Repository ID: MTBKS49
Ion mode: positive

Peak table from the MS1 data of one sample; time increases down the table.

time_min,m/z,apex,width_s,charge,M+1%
1.41,628.001,4.1e1,4,-,-
1.41,227.976,4.0e1,3,-,-
1.41,451.991,3.9e1,7,-,-
1.41,147.077,3.7e1,3,-,-
1.41,330.123,3.7e1,6,-,-
1.42,496.983,4.5e1,6,-,-
1.43,489.020,5.9e1,5,-,-
1.43,690.008,4.3e1,3,-,-
1.43,157.975,3.8e1,9,-,-
1.44,162.022,6.9e1,9,-,-
1.44,330.118,3.9e1,5,-,-
1.45,340.081,1.7e2,10,-,-
1.45,308.515,5.1e1,6,-,-
1.46,233.059,1.4e2,9,1,18
1.46,801.067,5.5e1,6,-,-
1.46,204.964,4.8e1,7,-,-
1.46,251.069,1.5e2,8,-,-
1.46,294.963,1.2e2,4,-,-
1.46,287.972,1.1e2,11,-,-
1.47,428.035,5.2e1,5,-,-
1.47,356.073,3.7e1,6,-,-
1.48,745.143,1.8e2,9,1,30
1.48,487.017,1.6e2,6,-,-
1.48,482.108,1.6e2,7,-,-
1.48,664.118,1.3e2,7,-,-
1.48,123.054,7.0e1,5,-,-
1.48,565.874,5.5e1,8,-,-
1.48,542.069,5.3e1,7,-,-
1.49,291.972,1.6e2,12,1,33
1.49,130.050,8.0e1,11,-,-
1.49,570.862,4.5e1,5,-,-
1.49,147.937,4.5e1,8,-,-
1.49,812.892,3.9e1,4,-,-
1.50,438.979,1.8e2,8,-,-
1.50,665.164,7.8e1,4,-,-
1.50,157.013,7.2e1,11,-,-
1.50,566.866,6.7e1,5,-,-
1.50,422.971,5.8e1,5,-,-
1.50,813.885,5.4e1,3,-,-
1.50,524.060,4.8e1,5,-,-
1.50,175.024,4.7e1,8,-,-
1.50,296.962,4.4e1,3,-,-
1.50,111.010,4.4e1,9,-,-
1.51,444.975,1.0e2,6,-,-
1.51,433.975,9.0e1,4,-,-
1.51,147.030,5.4e1,7,-,-
1.51,426.976,4.7e1,5,-,-
1.51,139.003,1.6e2,8,-,-
1.51,230.989,7.5e1,7,-,-
1.51,469.973,5.9e1,8,-,-
1.51,424.976,5.6e1,7,-,-
1.51,215.019,4.5e1,3,-,-
1.51,589.981,4.4e1,5,-,-
1.51,290.982,4.1e1,9,-,-
1.51,184.019,3.8e1,3,-,-
1.51,654.036,3.7e1,5,-,-
1.51,652.050,3.6e1,5,-,-
1.52,684.998,1.2e2,6,-,-
1.52,590.984,5.3e1,5,2,71
1.52,606.042,5.1e1,5,-,-
1.52,358.942,3.9e1,4,-,-
1.53,178.038,1.1e2,3,-,-
1.53,603.031,4.3e1,6,-,-
1.54,447.004,1.4e2,4,-,-
1.54,700.028,8.4e1,5,-,-
1.54,447.993,5.5e1,3,-,-
1.54,449.006,5.3e1,4,-,-
1.54,702.031,5.2e1,5,-,-
1.54,1052.904,4.7e1,5,-,-
1.54,440.048,4.5e1,6,-,-
1.54,323.927,4.4e1,6,-,-
1.54,180.041,3.8e1,4,-,-
1.54,921.038,3.7e1,5,-,-
1.55,734.035,1.7e2,6,1,43
1.55,691.008,1.3e2,7,-,-
1.55,465.972,1.1e2,8,-,-
1.55,398.053,1.0e2,3,1,25
1.55,340.088,7.3e1,6,-,-
1.55,466.972,7.0e1,8,-,-
1.55,1055.913,6.3e1,7,-,-
1.55,1060.911,5.6e1,7,-,-
1.55,1054.924,5.4e1,7,-,-
1.55,1370.080,5.0e1,4,-,-
1.55,458.008,3.9e1,7,-,-
1.56,132.047,1.7e2,6,-,-
1.56,251.966,1.5e2,9,-,-
1.56,128.053,1.4e2,5,-,-
1.56,461.983,9.9e1,5,-,-
1.56,875.112,9.4e1,4,-,-
1.56,768.978,8.1e1,3,1,39
1.56,1427.995,7.8e1,7,1,57
1.56,855.063,6.9e1,6,-,-
1.56,101.043,5.3e1,5,-,-
1.56,361.104,5.2e1,4,-,-
1.56,877.106,4.8e1,4,-,-
1.56,923.039,4.3e1,4,-,-
1.56,1365.095,4.2e1,4,-,-
1.56,325.077,1.4e2,4,1,21
1.56,492.981,1.1e2,10,-,-
1.56,276.001,1.1e2,5,-,-
1.56,656.034,7.5e1,5,-,-
1.56,924.026,6.0e1,6,1,92
1.56,114.038,5.3e1,6,-,-
1.56,1290.133,3.7e1,3,-,-
1.57,1058.909,8.8e1,4,-,-
1.57,637.034,8.4e1,7,-,-
1.57,380.082,8.2e1,7,-,-
1.57,1056.912,7.7e1,6,1,91
1.57,453.020,6.4e1,9,-,-
1.57,636.021,4.9e1,5,-,-
1.57,407.017,4.4e1,10,-,-
1.57,711.984,4.0e1,5,2,78
1.57,638.029,3.7e1,5,-,-
1.58,416.015,1.4e2,8,1,22
1.58,292.992,1.3e2,6,-,-
1.58,467.968,1.3e2,7,-,-
1.58,463.984,9.0e1,4,-,-
1.58,464.967,8.4e1,8,-,-
1.58,656.028,8.0e1,6,-,-
1.58,708.013,6.4e1,4,-,-
1.58,674.031,5.8e1,6,-,-
1.58,744.941,4.7e1,7,-,-
1.58,309.096,4.4e1,4,-,-
1.59,532.976,1.1e2,7,1,29
1.59,253.963,8.8e1,10,-,-
1.59,397.050,8.5e1,3,-,-
1.59,706.019,8.5e1,8,-,-
1.59,145.050,6.2e1,9,-,-
1.59,702.015,6.2e1,9,1,44
1.59,331.925,5.6e1,4,-,-
1.59,658.028,4.6e1,6,-,-
1.59,297.951,4.6e1,10,-,-
1.59,495.470,4.5e1,8,-,-
1.59,960.478,3.7e1,5,-,-
1.60,178.036,1.4e2,11,-,-
1.60,971.982,1.2e2,4,-,-
1.60,1424.000,1.2e2,6,1,40
1.60,948.056,1.0e2,6,-,-
1.60,700.022,9.3e1,12,-,-
1.60,950.050,7.0e1,4,-,-
1.60,736.042,6.4e1,6,-,-
1.60,720.033,4.9e1,6,-,-
1.60,746.935,4.8e1,6,-,-
1.60,291.969,4.7e1,3,-,-
1.61,972.984,1.3e2,6,1,38
1.61,294.981,8.8e1,5,-,-
1.61,490.976,5.9e1,6,-,-
1.61,643.028,4.2e1,6,-,-
1.61,127.041,4.1e1,8,-,-
1.62,130.049,1.4e2,7,-,-
1.62,730.045,7.7e1,9,-,-
1.62,252.968,8.5e1,3,-,-
1.62,409.008,4.0e1,7,-,-
1.65,263.014,9.4e1,7,-,-
1.65,252.972,8.3e1,12,-,-
1.65,289.979,7.9e1,10,-,-
1.65,454.848,4.9e1,6,-,-
1.65,301.975,4.1e1,4,-,-
1.66,281.053,6.4e1,20,-,-
1.66,233.972,5.2e1,3,-,-
1.66,171.973,4.3e1,7,-,-
1.67,211.964,1.3e2,8,-,-
1.67,224.973,7.7e1,7,-,-
1.67,396.995,5.3e1,5,-,-
1.67,258.986,5.2e1,6,-,-
1.67,450.855,4.5e1,6,-,-
1.67,364.969,4.2e1,8,-,-
1.67,453.852,4.0e1,9,-,-
1.67,382.843,3.8e1,9,-,-
1.67,141.960,1.9e2,13,-,-
1.67,169.976,1.0e2,7,-,-
1.67,452.848,5.0e1,10,-,-
1.67,396.989,4.9e1,5,-,-
1.67,256.126,4.6e1,4,-,-
1.67,291.974,4.4e1,8,-,-
1.67,223.070,4.2e1,4,-,-
1.67,216.967,4.1e1,7,-,-
1.68,326.969,1.3e2,8,1,17
1.68,231.975,1.1e2,9,-,-
1.68,182.964,6.6e1,33,-,-
1.68,456.846,4.6e1,5,-,-
1.69,185.972,8.1e1,5,-,-
1.69,139.989,6.5e1,13,-,-
1.70,261.058,1.1e2,9,-,-
1.70,502.118,6.9e1,6,1,23
1.70,306.957,3.8e1,5,-,-
1.71,502.112,1.0e2,3,-,-
1.72,114.958,7.3e1,14,-,-
1.72,147.942,6.1e1,8,-,-
1.73,101.966,1.3e2,13,1,11
1.73,545.130,8.2e1,2,2,41
1.74,186.982,8.7e1,9,-,-
1.74,142.992,5.4e1,13,-,-
1.74,233.974,4.1e1,4,-,-
1.74,188.979,4.0e1,7,-,-
1.75,229.154,3.8e1,5,-,-
1.77,277.038,9.5e1,5,-,-
1.78,707.181,5.0e1,3,-,-
1.79,366.978,1.3e2,7,-,-
1.79,381.003,5.7e1,4,-,-
